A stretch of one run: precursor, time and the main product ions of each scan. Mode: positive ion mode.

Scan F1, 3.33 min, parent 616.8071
#m/z | RA
70.066 | 7
110.071 | 5
157.097 | 9
183.148 | 9
185.092 | 7
199.106 | 7
217.118 | 100
218.121 | 14
226.119 | 10
269.105 | 22
280.165 | 6
286.139 | 7
295.176 | 7
298.176 | 13
304.149 | 23
305.155 | 9
323.172 | 39
324.174 | 7
331.952 | 5
360.165 | 8
391.176 | 12
393.970 | 8
397.165 | 26
398.166 | 5
413.977 | 10
415.972 | 6
451.227 | 5
455.991 | 8
475.990 | 9
477.988 | 22
505.321 | 5
514.284 | 8
533.308 | 10
540.006 | 46
558.017 | 16
602.329 | 6

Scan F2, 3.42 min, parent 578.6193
#m/z | RA
70.065 | 22
98.059 | 15
110.070 | 48
126.054 | 33
141.101 | 93
142.104 | 9
156.076 | 76
167.117 | 14
169.096 | 100
195.113 | 25
227.101 | 13
255.144 | 20
266.150 | 20
267.108 | 10
298.139 | 55
326.167 | 11
366.175 | 12
395.190 | 27
396.150 | 17
397.206 | 16
463.227 | 10
466.265 | 10
488.228 | 15
490.237 | 22
490.573 | 16
492.241 | 10
494.259 | 21
495.219 | 22
513.227 | 15
522.588 | 15
522.921 | 19
523.258 | 8
543.263 | 8
554.942 | 16
555.277 | 19
555.609 | 8

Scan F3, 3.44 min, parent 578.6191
#m/z | RA
70.065 | 26
98.059 | 19
110.071 | 53
126.054 | 33
141.101 | 100
142.104 | 10
156.076 | 81
167.117 | 13
169.096 | 95
170.100 | 10
195.113 | 25
227.101 | 17
255.144 | 17
266.149 | 19
267.108 | 14
298.139 | 58
299.140 | 10
326.169 | 11
366.176 | 10
369.211 | 10
378.139 | 12
384.186 | 10
395.191 | 30
396.151 | 16
397.206 | 18
466.264 | 13
488.228 | 15
490.238 | 14
490.574 | 13
492.243 | 10
494.258 | 18
495.218 | 22
513.225 | 15
522.588 | 12
522.924 | 12
555.275 | 11

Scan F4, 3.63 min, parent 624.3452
#m/z | RA
157.095 | 3
185.090 | 4
477.982 | 4
540.000 | 10
558.010 | 3
622.021 | 100

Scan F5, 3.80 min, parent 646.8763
#m/z | RA
70.064 | 3
130.048 | 3
147.074 | 25
173.127 | 10
201.121 | 6
226.152 | 12
227.100 | 5
244.127 | 100
245.130 | 12
438.304 | 4
634.422 | 9
635.425 | 3

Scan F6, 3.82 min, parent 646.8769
#m/z | RA
70.065 | 3
129.102 | 4
130.048 | 5
147.075 | 26
173.127 | 11
201.121 | 8
216.096 | 3
226.153 | 14
227.100 | 7
244.127 | 100
245.130 | 13
325.221 | 3
438.305 | 4
634.425 | 7

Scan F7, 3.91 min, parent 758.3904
#m/z | RA
169.093 | 6
171.145 | 5
199.140 | 10
217.129 | 14
245.108 | 100
246.112 | 14
270.175 | 8
288.164 | 3
296.154 | 4
316.158 | 7
367.225 | 6
392.174 | 9
486.294 | 5
489.223 | 40
490.228 | 12
514.289 | 9
515.291 | 3
560.259 | 14
561.262 | 5
758.391 | 16

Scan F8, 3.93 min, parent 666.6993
#m/z | RA
70.065 | 7
86.094 | 12
120.079 | 5
129.101 | 27
133.059 | 20
136.075 | 6
141.099 | 19
169.096 | 20
173.125 | 6
183.149 | 7
199.103 | 10
201.121 | 5
211.139 | 11
227.100 | 28
228.104 | 7
229.114 | 7
230.114 | 6
230.137 | 19
243.137 | 6
244.126 | 6
246.139 | 12
256.129 | 9
309.176 | 6
340.182 | 12
455.206 | 5
472.236 | 27
473.237 | 9
575.338 | 6
611.016 | 6
615.828 | 6
617.005 | 5
622.020 | 100
623.025 | 16
654.691 | 11
655.023 | 13
661.028 | 10

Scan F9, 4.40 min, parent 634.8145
#m/z | RA
70.066 | 4
86.096 | 4
120.080 | 4
129.102 | 3
136.073 | 14
185.163 | 7
213.158 | 7
228.133 | 9
229.092 | 4
233.126 | 8
243.108 | 7
261.119 | 6
263.137 | 38
264.139 | 3
276.133 | 3
279.131 | 100
280.134 | 12
325.146 | 4
340.124 | 6
342.174 | 5
357.151 | 10
359.204 | 6
390.174 | 3
426.197 | 9
442.188 | 5
470.233 | 9
504.215 | 5
539.244 | 3
583.242 | 4
600.276 | 5
617.297 | 11

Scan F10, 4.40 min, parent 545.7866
#m/z | RA
70.065 | 9
84.044 | 6
86.095 | 6
101.068 | 6
112.085 | 7
120.080 | 100
121.082 | 6
129.101 | 11
132.102 | 6
155.080 | 6
172.110 | 7
183.146 | 14
188.097 | 4
191.115 | 14
202.090 | 4
219.109 | 6
227.107 | 8
255.104 | 8
272.133 | 17
279.169 | 17
280.167 | 5
293.161 | 15
301.072 | 5
307.155 | 9
315.177 | 14
315.670 | 5
339.203 | 6
371.186 | 17
372.186 | 4
375.180 | 8
386.143 | 6
403.172 | 42
404.173 | 11
405.167 | 5
460.260 | 4
483.203 | 4

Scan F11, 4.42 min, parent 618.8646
#m/z | RA
86.095 | 9
129.101 | 8
132.076 | 8
173.127 | 10
183.148 | 7
201.119 | 3
211.141 | 4
226.079 | 7
226.153 | 12
243.108 | 14
245.185 | 4
280.164 | 3
289.942 | 5
290.928 | 4
298.175 | 6
331.952 | 9
333.948 | 3
340.189 | 3
351.958 | 8
353.951 | 4
357.148 | 5
393.967 | 21
396.716 | 3
413.970 | 13
415.970 | 12
455.983 | 18
457.984 | 4
475.990 | 19
477.984 | 38
478.982 | 3
488.271 | 4
540.002 | 100
541.001 | 7
558.011 | 37

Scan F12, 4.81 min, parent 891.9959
#m/z | RA
136.075 | 62
137.077 | 6
169.133 | 22
181.095 | 38
183.150 | 17
197.126 | 22
211.143 | 9
230.115 | 7
258.106 | 16
264.133 | 12
275.102 | 16
292.128 | 100
293.130 | 12
308.161 | 6
326.171 | 8
342.236 | 33
343.236 | 8
404.147 | 9
421.169 | 78
422.172 | 13
439.248 | 7
559.328 | 6
589.299 | 6
617.292 | 12
681.417 | 37
681.911 | 24
682.406 | 8
682.919 | 6
702.376 | 6
730.388 | 10
731.380 | 9
745.935 | 10
746.429 | 6
787.398 | 7
799.473 | 6
891.998 | 77

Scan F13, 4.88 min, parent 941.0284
#m/z | RA
136.074 | 54
169.133 | 16
181.096 | 38
183.148 | 10
197.127 | 18
211.142 | 23
231.168 | 23
258.111 | 11
264.133 | 12
275.102 | 17
292.128 | 100
293.128 | 18
310.214 | 13
324.225 | 11
326.169 | 9
404.144 | 9
421.169 | 75
422.174 | 20
441.306 | 34
442.310 | 9
615.867 | 11
616.372 | 11
617.290 | 13
730.376 | 20
730.944 | 17
731.375 | 10
731.450 | 19
731.952 | 9
769.908 | 9
787.391 | 9
825.950 | 15
826.451 | 21
882.487 | 13
882.984 | 18
883.494 | 11
941.027 | 83

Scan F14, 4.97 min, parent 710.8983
#m/z | RA
70.066 | 7
120.079 | 8
166.085 | 14
199.106 | 26
200.111 | 6
217.133 | 6
227.102 | 100
228.103 | 8
245.129 | 5
253.166 | 11
265.151 | 19
266.155 | 7
298.175 | 12
326.169 | 38
392.247 | 23
392.751 | 9
400.229 | 6
417.261 | 6
465.777 | 6
471.225 | 5
491.245 | 43
492.252 | 16
499.304 | 5
514.292 | 5
516.326 | 6
517.331 | 6
578.827 | 9
579.321 | 11
587.400 | 6
588.395 | 5
615.398 | 16
616.397 | 5
658.436 | 7
686.430 | 37
687.435 | 21
688.439 | 5

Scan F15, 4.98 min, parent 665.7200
#m/z | RA
86.095 | 10
101.071 | 3
129.101 | 7
136.074 | 17
169.133 | 7
181.098 | 3
183.151 | 6
197.127 | 8
211.143 | 4
230.109 | 4
231.169 | 20
241.081 | 5
249.156 | 18
250.166 | 3
258.110 | 8
277.150 | 7
292.128 | 6
310.211 | 3
336.204 | 3
405.214 | 12
406.216 | 6
421.173 | 6
467.267 | 3
510.816 | 4
534.253 | 8
535.253 | 4
540.012 | 4
615.868 | 5
622.026 | 100
623.032 | 8
640.358 | 4
655.370 | 3

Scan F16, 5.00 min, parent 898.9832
#m/z | RA
197.128 | 17
199.107 | 16
227.101 | 56
230.112 | 33
263.142 | 20
296.195 | 33
298.176 | 8
331.159 | 35
340.184 | 33
342.180 | 14
395.264 | 20
396.267 | 8
397.243 | 16
430.226 | 11
455.263 | 14
472.290 | 11
489.236 | 77
490.238 | 20
491.238 | 8
496.309 | 13
527.279 | 14
555.324 | 10
583.321 | 72
584.324 | 23
585.329 | 8
608.339 | 13
626.347 | 37
627.352 | 9
697.421 | 10
707.404 | 35
708.399 | 19
725.414 | 100
726.418 | 35
727.419 | 8
809.413 | 15
810.415 | 9

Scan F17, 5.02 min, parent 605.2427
#m/z | RA
72.081 | 5
85.027 | 6
107.082 | 7
129.053 | 7
136.077 | 9
149.130 | 4
161.131 | 6
201.005 | 6
203.179 | 8
215.175 | 7
219.014 | 11
237.026 | 17
255.032 | 4
261.027 | 20
271.242 | 7
272.238 | 5
279.037 | 100
280.043 | 7
310.214 | 4
321.049 | 21
335.067 | 9
347.026 | 9
363.065 | 5
389.037 | 28
405.083 | 5
407.043 | 7
467.066 | 9
489.250 | 10

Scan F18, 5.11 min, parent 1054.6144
#m/z | RA
136.074 | 25
181.097 | 9
199.180 | 22
211.143 | 9
227.175 | 36
231.169 | 10
258.107 | 19
292.128 | 39
293.132 | 7
324.227 | 8
390.238 | 19
405.211 | 12
407.265 | 13
421.169 | 38
422.173 | 7
441.304 | 32
442.308 | 9
518.293 | 24
519.297 | 8
534.253 | 16
619.341 | 11
647.336 | 67
648.340 | 23
730.950 | 11
731.453 | 9
843.455 | 12
939.033 | 9
939.531 | 12
940.036 | 7
941.028 | 7
941.530 | 9
956.542 | 15
957.550 | 7
995.571 | 7
996.072 | 8
1054.614 | 100

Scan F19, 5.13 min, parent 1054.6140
#m/z | RA
136.074 | 41
169.131 | 11
181.096 | 17
199.179 | 31
211.143 | 16
227.174 | 55
231.171 | 13
258.106 | 27
292.127 | 56
293.130 | 11
324.226 | 11
390.236 | 28
391.239 | 9
404.144 | 9
405.213 | 16
407.262 | 17
421.171 | 57
422.177 | 9
441.305 | 45
442.308 | 12
518.295 | 28
519.295 | 12
534.255 | 24
619.338 | 14
647.336 | 80
648.343 | 27
649.343 | 9
730.949 | 14
843.455 | 12
939.031 | 11
939.528 | 14
941.531 | 8
956.541 | 18
995.574 | 12
996.076 | 12
1054.615 | 100

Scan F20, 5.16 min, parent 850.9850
#m/z | RA
70.066 | 8
86.095 | 10
169.132 | 68
170.133 | 7
183.148 | 28
197.126 | 17
211.142 | 33
231.169 | 62
232.171 | 9
310.211 | 9
324.226 | 14
338.133 | 53
339.134 | 10
409.206 | 56
410.211 | 13
437.202 | 100
438.205 | 27
441.305 | 41
442.309 | 13
461.269 | 8
510.800 | 9
511.304 | 7
522.290 | 8
550.286 | 38
551.287 | 11
607.303 | 16
608.308 | 8
630.839 | 12
631.340 | 9
679.364 | 10
679.866 | 7
711.389 | 13
730.950 | 11
731.452 | 10
735.899 | 9
736.403 | 10

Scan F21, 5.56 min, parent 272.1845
#m/z | RA
115.053 | 16
135.043 | 42
136.046 | 3
137.082 | 6
143.048 | 23
159.042 | 5
171.042 | 24
173.057 | 10
201.053 | 100
202.057 | 13

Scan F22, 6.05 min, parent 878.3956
#m/z | RA
308.125 | 100
309.127 | 18
326.135 | 12

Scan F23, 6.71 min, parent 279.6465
#m/z | RA
86.094 | 7
98.983 | 5
104.104 | 20
112.990 | 9
118.923 | 8
124.999 | 65
131.000 | 10
131.049 | 29
132.050 | 5
136.931 | 13
137.057 | 6
139.032 | 8
147.044 | 8
149.015 | 9
154.939 | 14
159.045 | 13
162.947 | 12
165.005 | 7
166.062 | 7
172.953 | 16
180.958 | 15
181.023 | 11
181.962 | 6
184.073 | 100
185.077 | 11
189.054 | 73
190.059 | 12
190.962 | 9
198.968 | 18
203.062 | 5
208.063 | 6
216.979 | 20
217.987 | 6
228.975 | 8
240.101 | 18
257.110 | 6

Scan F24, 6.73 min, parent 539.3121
#m/z | RA
86.098 | 3
124.998 | 4
146.980 | 13
184.073 | 100
337.273 | 10
483.247 | 9

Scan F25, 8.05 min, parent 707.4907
#m/z | RA
89.061 | 2
184.074 | 3
535.473 | 3
563.507 | 5
564.510 | 3
707.493 | 100

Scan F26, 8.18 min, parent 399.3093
#m/z | RA
86.094 | 4
163.015 | 6
175.012 | 5
181.028 | 4
184.074 | 5
231.083 | 4
321.211 | 4
331.216 | 6
337.206 | 10
339.180 | 4
339.219 | 26
340.222 | 5
357.233 | 12
358.235 | 6
399.309 | 100

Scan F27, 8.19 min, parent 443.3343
#m/z | RA
175.013 | 4
231.080 | 7
287.132 | 5
337.207 | 5
339.222 | 12
443.334 | 100

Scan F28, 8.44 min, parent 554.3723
#m/z | RA
389.248 | 7
478.337 | 5
505.334 | 5
554.370 | 100

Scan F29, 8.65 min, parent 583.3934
#m/z | RA
558.016 | 4
583.392 | 100

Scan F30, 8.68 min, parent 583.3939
#m/z | RA
309.279 | 13
389.252 | 5
580.350 | 31
580.851 | 30
581.354 | 14
581.859 | 6
583.393 | 100

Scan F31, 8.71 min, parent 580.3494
#m/z | RA
309.278 | 28
310.289 | 6
389.256 | 5
419.223 | 7
478.328 | 7
580.349 | 100

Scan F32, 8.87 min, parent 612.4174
#m/z | RA
331.214 | 5
505.326 | 5
506.335 | 4
612.417 | 100

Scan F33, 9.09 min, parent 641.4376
#m/z | RA
186.128 | 3
313.201 | 3
447.287 | 4
505.334 | 3
641.434 | 100

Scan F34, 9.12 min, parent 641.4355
#m/z | RA
175.133 | 4
447.297 | 4
505.344 | 5
563.389 | 4
621.418 | 4
641.437 | 100

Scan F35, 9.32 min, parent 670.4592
#m/z | RA
117.093 | 3
137.131 | 3
155.012 | 6
175.133 | 5
239.240 | 3
311.293 | 3
313.193 | 3
389.259 | 5
505.344 | 2
575.505 | 19
576.517 | 5
622.030 | 2
670.457 | 100

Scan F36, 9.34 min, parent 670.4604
#m/z | RA
95.088 | 3
117.091 | 5
155.012 | 4
239.235 | 3
313.278 | 4
389.252 | 5
447.297 | 3
575.506 | 26
576.510 | 7
622.030 | 8
667.408 | 3
668.627 | 3
670.457 | 100

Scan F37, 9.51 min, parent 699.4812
#m/z | RA
95.086 | 3
99.080 | 2
115.077 | 3
117.091 | 7
155.012 | 2
175.132 | 4
184.072 | 3
240.244 | 2
263.236 | 3
265.256 | 3
313.198 | 2
337.272 | 3
339.290 | 10
340.292 | 2
389.253 | 4
447.295 | 4
505.333 | 3
563.382 | 5
563.497 | 6
575.506 | 3
576.514 | 3
577.526 | 5
599.503 | 7
600.504 | 4
601.523 | 11
602.521 | 6
603.539 | 9
604.532 | 3
621.413 | 4
679.452 | 3
699.477 | 100

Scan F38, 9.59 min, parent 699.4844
#m/z | RA
105.069 | 4
109.102 | 3
121.104 | 3
131.085 | 4
155.013 | 5
184.074 | 6
263.242 | 7
337.282 | 4
339.292 | 18
355.301 | 8
356.306 | 4
384.327 | 100
385.328 | 24
401.354 | 43
402.358 | 17
411.344 | 4
425.365 | 3
563.507 | 6
575.506 | 8
576.510 | 5
577.518 | 8
599.507 | 19
600.516 | 6
601.523 | 12
602.520 | 8
603.538 | 13
604.535 | 6
665.600 | 29
666.602 | 14
697.475 | 4
699.480 | 21

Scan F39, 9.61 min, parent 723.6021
#m/z | RA
121.100 | 6
184.074 | 15
237.221 | 6
239.238 | 5
313.278 | 10
549.489 | 100
550.491 | 42
551.501 | 13
577.519 | 5
579.539 | 8
597.486 | 5
599.505 | 9
600.510 | 4
601.518 | 8
625.518 | 4
720.477 | 4
720.562 | 4
721.483 | 6
723.603 | 62

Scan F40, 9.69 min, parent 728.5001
#m/z | RA
95.085 | 2
117.089 | 4
148.998 | 4
175.132 | 3
183.046 | 2
184.074 | 33
195.002 | 10
389.249 | 3
447.290 | 5
466.536 | 4
505.333 | 5
537.491 | 4
538.503 | 4
563.378 | 2
577.524 | 3
589.521 | 12
590.526 | 6
591.538 | 7
599.504 | 4
601.520 | 3
603.539 | 9
604.539 | 6
621.417 | 3
685.432 | 2
726.518 | 3
728.499 | 100

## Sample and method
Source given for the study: food metagenome
Mass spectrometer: maXis
Study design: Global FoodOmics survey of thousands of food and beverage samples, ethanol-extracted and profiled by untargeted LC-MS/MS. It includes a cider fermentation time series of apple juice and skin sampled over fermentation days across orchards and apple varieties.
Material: food
Extract: ethanol-water
Method: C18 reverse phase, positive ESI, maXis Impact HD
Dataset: GFOP - Food - Plate1-26;28
